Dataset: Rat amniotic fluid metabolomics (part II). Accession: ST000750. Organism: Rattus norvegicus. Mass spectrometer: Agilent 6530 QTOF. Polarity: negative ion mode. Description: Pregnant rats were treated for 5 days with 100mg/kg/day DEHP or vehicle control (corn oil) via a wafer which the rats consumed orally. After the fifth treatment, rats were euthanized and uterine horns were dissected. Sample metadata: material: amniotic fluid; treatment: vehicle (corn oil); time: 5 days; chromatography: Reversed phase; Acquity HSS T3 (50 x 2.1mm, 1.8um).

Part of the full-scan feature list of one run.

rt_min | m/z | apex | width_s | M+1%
4.70 | 225.048 | 1.1e3 | 11 | -
4.70 | 136.862 | 1.0e3 | 74 | -
4.71 | 343.072 | 2.6e3 | 5 | -
4.71 | 349.087 | 2.2e3 | 5 | 21
4.71 | 411.059 | 1.4e3 | 6 | -
4.71 | 339.058 | 1.0e3 | 7 | -
4.71 | 160.842 | 1.0e3 | 11 | -
4.71 | 241.069 | 2.8e3 | 8 | 11
4.71 | 333.026 | 1.3e3 | 7 | -
4.72 | 394.988 | 1.0e3 | 12 | -
4.86 | 188.035 | 1.5e3 | 7 | -
4.93 | 248.962 | 1.7e3 | 8 | -
4.93 | 207.050 | 1.3e3 | 24 | -
4.99 | 300.106 | 1.5e3 | 7 | -
4.99 | 146.983 | 1.0e3 | 4 | -
5.00 | 303.108 | 1.1e3 | 4 | -
5.02 | 315.096 | 3.3e3 | 11 | -
5.03 | 363.073 | 9.5e2 | 8 | -
5.06 | 230.103 | 3.1e3 | 9 | -
5.13 | 257.070 | 9.4e2 | 5 | -
5.15 | 215.033 | 1.3e3 | 7 | -
5.16 | 157.011 | 1.6e3 | 34 | -
5.16 | 130.087 | 1.5e3 | 79 | -
5.17 | 178.975 | 1.5e3 | 32 | -
5.22 | 261.103 | 3.3e3 | 5 | 23
5.23 | 259.109 | 1.2e3 | 4 | -
5.27 | 249.051 | 2.4e3 | 9 | -
5.27 | 402.970 | 1.1e3 | 7 | -
5.28 | 334.983 | 2.6e3 | 7 | -
5.28 | 256.966 | 2.2e3 | 7 | -
5.28 | 207.051 | 1.3e3 | 76 | -
5.28 | 215.031 | 9.4e2 | 6 | -
5.29 | 196.998 | 3.8e3 | 7 | -
5.29 | 273.012 | 2.6e3 | 8 | -
5.29 | 359.035 | 1.9e3 | 4 | -
5.29 | 202.072 | 1.3e3 | 12 | -
5.30 | 233.025 | 9.5e2 | 6 | -
5.31 | 195.998 | 1.2e3 | 7 | -
5.31 | 222.014 | 1.1e3 | 8 | -
5.36 | 256.958 | 1.2e3 | 6 | -
5.37 | 248.961 | 1.8e3 | 24 | -
5.41 | 300.902 | 9.2e2 | 45 | -
5.41 | 242.011 | 1.2e3 | 5 | -
5.43 | 235.925 | 1.0e3 | 32 | -
5.44 | 197.022 | 1.4e3 | 5 | -
5.45 | 248.112 | 1.2e3 | 7 | -
5.45 | 215.033 | 9.5e2 | 10 | -
5.49 | 166.924 | 2.0e3 | 189 | -
5.49 | 199.057 | 1.5e3 | 6 | -
5.51 | 378.917 | 1.1e3 | 26 | -
5.51 | 235.925 | 1.1e3 | 23 | -
5.55 | 280.966 | 1.3e3 | 9 | -
5.61 | 192.066 | 4.6e3 | 6 | 19
5.61 | 260.053 | 9.4e2 | 6 | -
5.62 | 151.040 | 1.8e3 | 5 | -
5.64 | 479.115 | 1.3e3 | 5 | -
5.64 | 197.026 | 1.1e3 | 11 | -
5.64 | 371.123 | 9.0e2 | 3 | -
5.66 | 197.022 | 1.1e3 | 5 | -
5.71 | 159.066 | 1.1e3 | 9 | -
5.71 | 363.108 | 9.6e2 | 4 | -
5.73 | 207.931 | 1.2e3 | 11 | -
5.78 | 188.092 | 3.2e3 | 8 | -
5.78 | 332.125 | 2.5e3 | 9 | 21
5.78 | 104.954 | 1.0e3 | 13 | -
5.84 | 232.916 | 1.8e3 | 93 | -
5.86 | 304.914 | 1.7e3 | 65 | -
5.88 | 256.953 | 9.7e2 | 7 | -
5.91 | 336.073 | 9.7e2 | 7 | -
5.96 | 130.963 | 1.4e3 | 90 | -
6.01 | 146.982 | 1.1e3 | 39 | -
6.06 | 178.975 | 1.3e3 | 4 | -
6.10 | 199.056 | 2.7e3 | 4 | -
6.10 | 300.903 | 9.6e2 | 3 | -
6.11 | 189.029 | 1.6e3 | 8 | -
6.11 | 191.022 | 1.2e3 | 11 | -
6.12 | 215.032 | 1.2e3 | 58 | -
6.13 | 199.058 | 3.0e3 | 7 | -
6.14 | 255.232 | 9.4e2 | 28 | -
6.15 | 197.023 | 1.4e3 | 40 | -
6.16 | 168.988 | 1.5e3 | 6 | -
6.18 | 300.902 | 9.5e2 | 39 | -
6.26 | 281.056 | 9.3e2 | 7 | -
6.26 | 265.062 | 1.1e3 | 6 | -
6.26 | 235.926 | 1.0e3 | 50 | -
6.27 | 311.069 | 3.0e3 | 7 | 18
6.27 | 301.040 | 9.1e2 | 5 | -
6.28 | 279.058 | 2.4e3 | 5 | -
6.28 | 256.954 | 9.6e2 | 70 | -
6.30 | 158.082 | 2.6e3 | 7 | -
6.30 | 152.978 | 1.1e3 | 22 | -
6.30 | 179.055 | 9.5e2 | 13 | -
6.34 | 199.058 | 3.0e3 | 8 | -
6.35 | 419.087 | 9.2e2 | 6 | -
6.36 | 429.116 | 2.6e3 | 5 | 22
6.36 | 397.108 | 1.5e3 | 6 | 35
6.36 | 207.054 | 1.1e3 | 10 | -
6.36 | 397.104 | 1.9e3 | 7 | 28
6.36 | 189.029 | 1.5e3 | 9 | -
6.36 | 175.959 | 1.0e3 | 39 | -
6.37 | 191.023 | 9.4e2 | 11 | -
6.44 | 232.914 | 1.5e3 | 8 | -
6.46 | 190.050 | 1.1e3 | 7 | -
6.47 | 248.961 | 1.9e3 | 79 | -
6.47 | 317.075 | 1.7e3 | 6 | -
6.47 | 197.023 | 1.4e3 | 15 | -
6.49 | 215.032 | 1.2e3 | 49 | -
6.51 | 207.051 | 1.1e3 | 26 | -
6.52 | 338.088 | 3.0e3 | 7 | 21
6.52 | 304.915 | 1.4e3 | 7 | -
6.53 | 238.931 | 9.6e2 | 55 | -
6.55 | 189.044 | 1.5e3 | 3 | -
6.57 | 146.981 | 9.2e2 | 24 | -
6.58 | 403.093 | 1.6e3 | 6 | -
6.58 | 481.110 | 1.1e3 | 7 | -
6.59 | 413.121 | 3.4e3 | 7 | 27
6.59 | 180.973 | 3.3e3 | 291 | -
6.59 | 381.111 | 2.0e3 | 6 | 26
6.60 | 130.963 | 1.3e3 | 42 | -
6.61 | 283.133 | 3.2e3 | 8 | 18
6.66 | 283.082 | 1.8e3 | 6 | -
6.72 | 273.091 | 1.4e3 | 8 | -
6.79 | 197.023 | 1.3e3 | 70 | -
6.79 | 378.917 | 1.0e3 | 77 | -
6.82 | 172.098 | 1.9e3 | 6 | -
6.82 | 222.025 | 1.0e3 | 5 | -
6.84 | 175.051 | 1.4e3 | 3 | -
6.84 | 161.048 | 1.2e3 | 10 | -
6.84 | 372.901 | 9.7e2 | 113 | -
6.87 | 248.961 | 1.8e3 | 22 | -
6.92 | 192.066 | 2.1e3 | 6 | -
6.94 | 199.012 | 1.8e3 | 8 | -
6.94 | 235.925 | 1.2e3 | 101 | -
6.96 | 300.902 | 9.6e2 | 19 | -
7.00 | 138.019 | 1.4e3 | 6 | -
7.02 | 233.042 | 1.8e3 | 8 | -
7.02 | 268.065 | 1.7e3 | 12 | -
7.16 | 130.963 | 1.3e3 | 52 | -
7.17 | 240.085 | 1.1e3 | 6 | -
7.17 | 300.902 | 9.2e2 | 17 | -
7.23 | 232.915 | 1.7e3 | 51 | -
7.24 | 197.024 | 1.3e3 | 8 | -
7.26 | 152.979 | 9.7e2 | 29 | -
7.27 | 248.960 | 1.8e3 | 15 | -
7.28 | 179.055 | 1.1e3 | 64 | -
7.32 | 221.946 | 9.6e2 | 35 | -
7.33 | 170.943 | 9.6e2 | 17 | -
7.34 | 201.113 | 9.1e2 | 6 | -
7.38 | 457.116 | 1.3e3 | 4 | -
7.40 | 204.066 | 3.0e3 | 7 | -
7.40 | 205.066 | 1.1e3 | 9 | -
7.41 | 429.087 | 1.9e3 | 5 | -
7.41 | 435.103 | 1.6e3 | 4 | 26
7.41 | 497.073 | 1.0e3 | 6 | -
7.42 | 403.093 | 2.1e3 | 5 | 25
7.42 | 175.959 | 9.3e2 | 67 | -
7.44 | 222.991 | 1.1e3 | 5 | -
7.45 | 146.981 | 9.4e2 | 20 | -
7.46 | 233.020 | 1.6e3 | 9 | -
7.47 | 208.061 | 1.1e3 | 5 | -
7.48 | 190.929 | 1.1e3 | 6 | -
7.49 | 232.916 | 1.9e3 | 46 | -
7.49 | 92.928 | 1.0e3 | 39 | -
7.51 | 238.930 | 1.0e3 | 37 | -
7.51 | 982.991 | 9.6e2 | 24 | -
7.52 | 300.903 | 9.2e2 | 20 | -
7.52 | 130.965 | 1.3e3 | 4 | -
7.54 | 207.931 | 1.5e3 | 148 | -
7.60 | 310.930 | 2.4e3 | 189 | -
7.61 | 559.156 | 3.2e3 | 4 | 33
7.62 | 421.137 | 2.0e3 | 4 | -
7.62 | 569.185 | 1.4e3 | 4 | 39
7.62 | 375.133 | 1.1e3 | 5 | 27
7.63 | 256.954 | 1.1e3 | 33 | -
7.64 | 181.015 | 1.5e3 | 3 | -
7.67 | 130.963 | 1.3e3 | 52 | -
7.67 | 374.221 | 4.9e3 | 9 | 25
7.69 | 274.070 | 1.2e3 | 6 | -
7.69 | 264.041 | 9.0e2 | 4 | -
7.70 | 207.082 | 1.6e3 | 5 | -
7.70 | 375.226 | 1.2e3 | 5 | -
7.71 | 140.986 | 4.7e3 | 292 | -
7.71 | 158.978 | 1.0e3 | 9 | -
7.72 | 186.113 | 1.7e3 | 4 | -
7.74 | 161.046 | 1.6e3 | 115 | -
7.75 | 248.961 | 2.0e3 | 51 | -
7.75 | 230.955 | 9.7e2 | 67 | -
7.76 | 304.914 | 1.8e3 | 126 | -
7.81 | 164.928 | 4.3e3 | 225 | -
7.83 | 178.975 | 1.9e3 | 139 | -
7.89 | 215.032 | 1.2e3 | 48 | -
7.92 | 190.928 | 1.3e3 | 190 | -
7.93 | 245.092 | 1.2e3 | 6 | -
7.94 | 377.134 | 1.1e3 | 5 | -
7.94 | 245.094 | 1.1e3 | 6 | -
7.95 | 197.022 | 1.3e3 | 24 | -
7.98 | 239.903 | 9.1e2 | 5 | -
8.00 | 378.917 | 1.1e3 | 34 | -
8.04 | 238.931 | 9.8e2 | 34 | -
8.06 | 207.052 | 1.1e3 | 28 | -
8.07 | 102.957 | 2.9e3 | 187 | -
8.13 | 258.980 | 2.6e3 | 13 | -
8.15 | 297.040 | 1.1e3 | 9 | -
8.16 | 134.865 | 2.2e3 | 292 | -
8.16 | 330.980 | 1.2e3 | 10 | -
8.17 | 361.036 | 1.9e3 | 9 | -
8.19 | 194.983 | 1.6e3 | 10 | -
8.19 | 391.139 | 9.8e2 | 6 | -
8.22 | 205.012 | 2.3e3 | 11 | -
8.23 | 300.902 | 1.1e3 | 15 | -
8.30 | 982.991 | 2.3e3 | 5 | 18
8.30 | 957.970 | 1.3e3 | 81 | -
8.34 | 744.372 | 2.2e3 | 5 | 104
8.35 | 157.011 | 9.0e2 | 14 | -
8.37 | 171.066 | 2.9e3 | 7 | -
8.37 | 207.931 | 1.3e3 | 18 | -
8.37 | 197.022 | 1.0e3 | 8 | -
8.37 | 207.052 | 9.8e2 | 12 | -
8.39 | 248.960 | 1.8e3 | 12 | -
8.42 | 256.954 | 9.6e2 | 37 | -
8.43 | 488.226 | 1.6e3 | 6 | -
8.43 | 146.937 | 9.4e2 | 33 | -
8.44 | 175.051 | 2.1e3 | 3 | -
8.44 | 221.946 | 9.2e2 | 26 | -
8.45 | 456.200 | 1.3e3 | 5 | -
8.47 | 465.067 | 2.7e3 | 10 | -
8.47 | 549.095 | 1.7e3 | 3 | -
8.47 | 849.231 | 1.6e3 | 5 | -
8.47 | 611.068 | 1.6e3 | 3 | -
8.47 | 533.055 | 1.3e3 | 4 | -
8.47 | 843.216 | 4.3e3 | 8 | 50
8.47 | 406.093 | 1.0e3 | 10 | -
8.48 | 404.096 | 3.0e3 | 10 | -
8.48 | 415.128 | 2.5e3 | 9 | -
8.48 | 765.199 | 1.4e3 | 7 | -
8.48 | 773.219 | 1.3e3 | 8 | -
8.49 | 876.154 | 1.0e3 | 7 | -
8.50 | 569.146 | 4.0e3 | 6 | -
8.50 | 790.194 | 9.5e2 | 6 | -
8.50 | 744.748 | 9.4e2 | 6 | 73
8.51 | 391.139 | 4.8e3 | 6 | 24
8.51 | 693.624 | 2.9e3 | 5 | -
8.51 | 831.228 | 2.2e3 | 5 | 62
8.51 | 283.134 | 2.1e3 | 6 | -
8.51 | 443.105 | 1.7e3 | 7 | 28
8.51 | 547.165 | 1.5e3 | 6 | -
8.51 | 435.164 | 1.5e3 | 7 | 30
8.51 | 755.248 | 1.4e3 | 4 | -
8.52 | 894.311 | 3.1e3 | 5 | 116
8.52 | 505.977 | 3.0e3 | 5 | 29
8.52 | 445.061 | 2.2e3 | 6 | 33
8.52 | 779.244 | 1.4e3 | 6 | -
8.52 | 383.281 | 1.4e3 | 6 | -
8.52 | 471.008 | 1.3e3 | 5 | -
8.52 | 491.061 | 1.3e3 | 8 | -
8.52 | 509.969 | 1.2e3 | 4 | -
8.52 | 221.133 | 1.2e3 | 6 | -
8.52 | 710.249 | 1.9e3 | 4 | 84
8.52 | 143.086 | 1.6e3 | 6 | -
8.52 | 240.146 | 1.5e3 | 4 | -
8.52 | 570.150 | 1.5e3 | 6 | -
8.52 | 791.199 | 1.2e3 | 6 | 53
8.52 | 739.230 | 1.0e3 | 5 | 112
8.53 | 441.122 | 2.0e3 | 7 | 32
8.53 | 774.212 | 1.1e3 | 6 | -
8.53 | 565.989 | 1.1e3 | 6 | -
8.53 | 897.318 | 1.0e3 | 5 | 36
8.54 | 479.108 | 1.4e3 | 7 | -
8.54 | 744.243 | 1.1e3 | 5 | -
8.56 | 405.091 | 4.5e3 | 9 | -
8.56 | 782.245 | 3.7e3 | 9 | -
8.56 | 771.217 | 2.7e3 | 8 | 48
8.56 | 911.202 | 1.3e3 | 5 | -
8.57 | 611.067 | 1.8e3 | 5 | 22
8.57 | 467.063 | 9.1e2 | 9 | -
8.57 | 471.079 | 3.5e3 | 5 | 28
8.57 | 549.094 | 1.9e3 | 5 | -
8.57 | 157.087 | 1.1e3 | 6 | -
8.57 | 605.049 | 1.1e3 | 5 | -
8.57 | 461.053 | 1.0e3 | 5 | -
8.58 | 533.054 | 1.4e3 | 4 | -
8.61 | 190.927 | 9.4e2 | 11 | -
8.62 | 304.912 | 1.3e3 | 5 | -
8.65 | 207.931 | 1.3e3 | 10 | -
8.65 | 258.982 | 1.1e3 | 3 | -
8.65 | 136.863 | 1.1e3 | 18 | -
8.66 | 269.010 | 1.4e3 | 11 | -
8.67 | 145.086 | 1.1e3 | 8 | -
8.72 | 304.081 | 1.3e3 | 5 | -
8.72 | 372.898 | 9.4e2 | 16 | -
8.77 | 378.917 | 9.1e2 | 19 | -
8.77 | 178.976 | 1.7e3 | 14 | -
8.77 | 120.038 | 9.7e2 | 18 | -
8.78 | 359.125 | 1.5e3 | 4 | 22
8.79 | 283.263 | 9.3e2 | 23 | -
8.83 | 238.932 | 1.1e3 | 22 | -
8.84 | 221.946 | 1.1e3 | 30 | -
8.85 | 157.012 | 1.0e3 | 15 | -
8.87 | 235.926 | 1.3e3 | 35 | -
8.91 | 535.066 | 9.4e2 | 6 | -
8.92 | 473.096 | 2.7e3 | 5 | 27
8.92 | 613.082 | 1.1e3 | 5 | -
8.92 | 348.321 | 1.0e3 | 5 | -
8.92 | 443.140 | 9.4e2 | 5 | -
8.93 | 545.095 | 2.4e3 | 5 | 30
8.93 | 785.276 | 1.5e3 | 4 | 40
8.93 | 467.080 | 1.3e3 | 5 | -
8.93 | 551.111 | 1.3e3 | 5 | -
8.93 | 477.107 | 4.8e3 | 6 | 25
8.93 | 717.290 | 3.6e3 | 3 | 44
8.93 | 393.155 | 9.9e2 | 6 | -
8.98 | 207.051 | 9.1e2 | 32 | -
9.03 | 221.945 | 1.0e3 | 12 | -
9.03 | 207.055 | 9.0e2 | 5 | -
9.03 | 104.954 | 9.4e2 | 9 | -
9.04 | 157.010 | 9.1e2 | 21 | -
9.05 | 197.022 | 1.0e3 | 10 | -
9.07 | 957.968 | 1.4e3 | 12 | -
9.07 | 120.038 | 1.1e3 | 6 | -
9.13 | 256.954 | 9.9e2 | 59 | -
9.13 | 136.863 | 9.5e2 | 30 | -
9.14 | 178.975 | 1.7e3 | 29 | -
9.15 | 363.180 | 1.0e3 | 5 | -
9.16 | 372.901 | 9.9e2 | 31 | -
9.17 | 130.087 | 9.7e2 | 51 | -
9.18 | 197.022 | 1.1e3 | 19 | -
9.18 | 207.836 | 1.0e3 | 19 | -
9.20 | 300.902 | 1.1e3 | 74 | -
9.24 | 235.927 | 1.1e3 | 4 | -
9.24 | 433.072 | 9.1e2 | 5 | -
9.27 | 365.085 | 3.9e3 | 6 | 19
9.28 | 355.056 | 1.2e3 | 6 | -
9.29 | 130.962 | 1.4e3 | 64 | -
9.29 | 221.946 | 1.1e3 | 22 | -
9.31 | 235.925 | 1.4e3 | 27 | -
9.38 | 238.931 | 1.0e3 | 26 | -
9.39 | 304.913 | 1.9e3 | 136 | -
9.39 | 110.975 | 9.5e2 | 5 | -
9.40 | 345.134 | 1.8e3 | 6 | 21
9.40 | 152.978 | 9.9e2 | 16 | -
9.43 | 232.915 | 1.9e3 | 51 | -
9.45 | 230.956 | 9.4e2 | 34 | -
9.46 | 110.977 | 1.0e3 | 27 | -
9.46 | 146.937 | 9.4e2 | 9 | -
9.49 | 347.146 | 1.3e3 | 7 | -
9.50 | 207.051 | 1.0e3 | 32 | -
9.53 | 205.839 | 9.4e2 | 51 | -
9.54 | 239.901 | 1.0e3 | 9 | -
9.55 | 417.119 | 4.0e3 | 5 | 19
9.59 | 215.032 | 1.0e3 | 46 | -
9.60 | 178.975 | 1.9e3 | 36 | -
9.61 | 190.928 | 1.3e3 | 96 | -
9.63 | 248.961 | 2.3e3 | 110 | -
9.71 | 283.264 | 9.3e2 | 46 | -
9.71 | 110.977 | 9.2e2 | 15 | -
9.72 | 113.989 | 9.3e2 | 5 | -
9.76 | 316.946 | 9.7e2 | 28 | -
9.77 | 215.032 | 9.6e2 | 9 | -
9.83 | 175.959 | 1.1e3 | 65 | -
9.84 | 175.961 | 9.9e2 | 5 | -
9.91 | 197.024 | 1.0e3 | 5 | -
9.91 | 230.955 | 9.9e2 | 23 | -
9.93 | 372.901 | 9.8e2 | 39 | -
9.94 | 335.207 | 9.7e2 | 5 | -
9.96 | 325.178 | 1.3e3 | 4 | -
9.98 | 110.976 | 1.0e3 | 9 | -
9.98 | 213.022 | 1.0e3 | 19 | -
9.98 | 197.022 | 1.2e3 | 48 | -
9.98 | 497.333 | 9.8e2 | 5 | -
10.02 | 215.032 | 1.0e3 | 16 | -
10.04 | 159.102 | 1.2e3 | 7 | -
10.04 | 238.931 | 1.0e3 | 53 | -
10.07 | 232.915 | 1.8e3 | 44 | -
10.08 | 982.991 | 9.6e2 | 39 | -
10.12 | 145.086 | 2.0e3 | 6 | -
10.13 | 230.953 | 9.4e2 | 5 | -
10.15 | 378.918 | 1.2e3 | 59 | -
10.17 | 235.923 | 1.0e3 | 7 | -
10.19 | 215.030 | 9.2e2 | 11 | -
10.20 | 130.961 | 1.4e3 | 44 | -
10.27 | 232.916 | 1.9e3 | 24 | -
10.27 | 230.956 | 1.1e3 | 23 | -
10.33 | 372.901 | 1.2e3 | 70 | -
10.33 | 283.264 | 9.4e2 | 23 | -
10.39 | 868.890 | 9.9e2 | 5 | 64
10.39 | 868.395 | 9.5e2 | 4 | 132
10.40 | 157.011 | 1.1e3 | 20 | -
10.40 | 982.984 | 9.6e2 | 3 | -
10.41 | 230.957 | 1.2e3 | 7 | -
10.42 | 265.851 | 9.5e2 | 33 | -
10.46 | 152.978 | 9.9e2 | 30 | -
10.48 | 207.050 | 1.0e3 | 47 | -
10.48 | 256.954 | 1.1e3 | 48 | -
10.51 | 230.953 | 1.2e3 | 8 | -
10.53 | 207.929 | 1.2e3 | 6 | -
10.54 | 232.916 | 1.5e3 | 19 | -
10.56 | 207.931 | 1.5e3 | 124 | -
10.63 | 178.975 | 1.9e3 | 92 | -
10.68 | 317.115 | 1.6e3 | 5 | 30
10.68 | 230.954 | 1.1e3 | 15 | -
